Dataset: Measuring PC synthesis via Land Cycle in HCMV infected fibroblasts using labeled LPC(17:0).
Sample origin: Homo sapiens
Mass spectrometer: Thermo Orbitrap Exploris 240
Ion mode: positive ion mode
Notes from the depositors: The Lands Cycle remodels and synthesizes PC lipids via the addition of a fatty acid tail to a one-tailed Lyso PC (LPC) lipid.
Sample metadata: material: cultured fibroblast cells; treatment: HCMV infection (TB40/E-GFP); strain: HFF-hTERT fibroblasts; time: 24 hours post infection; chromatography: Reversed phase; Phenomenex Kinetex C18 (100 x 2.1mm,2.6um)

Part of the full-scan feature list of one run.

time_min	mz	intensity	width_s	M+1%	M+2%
11.66	815.7095	5.5e4	6	-	-
11.67	748.6957	4.3e5	8	43	-
11.67	893.6978	3.7e5	7	62	20
11.67	801.6932	2.5e5	5	61	-
11.67	928.8311	1.9e5	7	69	-
11.67	908.7685	1.5e5	7	81	-
11.67	1080.8948	1.1e5	5	71	-
11.67	839.7086	9.2e4	8	-	-
11.67	671.5643	5.2e4	7	-	-
11.68	914.8154	5.8e5	5	59	-
11.68	834.7533	3.4e5	11	59	16
11.68	946.7844	3.1e5	9	65	-
11.68	996.8002	2.4e5	6	79	38
11.68	702.6178	2.0e5	5	62	-
11.68	866.8156	1.8e5	7	70	-
11.68	838.7841	1.6e5	7	-	-
11.68	1030.8785	1.5e5	9	83	-
11.68	707.5733	1.2e5	3	63	-
11.68	706.6488	7.8e4	3	-	-
11.68	575.5031	7.8e4	4	-	-
11.68	750.5429	7.1e4	7	-	-
11.68	1001.7556	5.8e4	4	-	-
11.68	945.7117	5.7e4	7	-	-
11.68	472.2174	5.4e4	28	-	-
11.70	462.1464	8.5e4	17	-	-
11.70	663.6112	7.4e4	23	-	-
11.70	435.3215	5.8e4	28	-	-
11.70	720.4101	5.7e4	16	-	-
11.71	698.6801	3.9e5	5	56	-
11.71	614.5866	2.5e5	4	43	-
11.71	1216.0951	2.4e5	4	83	-
11.71	635.5158	1.0e5	3	-	-
11.71	382.1706	1.0e5	141	-	-
11.71	901.8393	8.1e4	5	-	-
11.71	835.2370	7.1e4	35	-	-
11.71	410.3476	6.8e4	45	-	-
11.71	613.1809	6.5e4	15	-	-
11.71	371.3156	6.0e4	9	-	-
11.71	678.3630	5.7e4	23	-	-
11.73	1316.1268	5.4e5	4	107	-
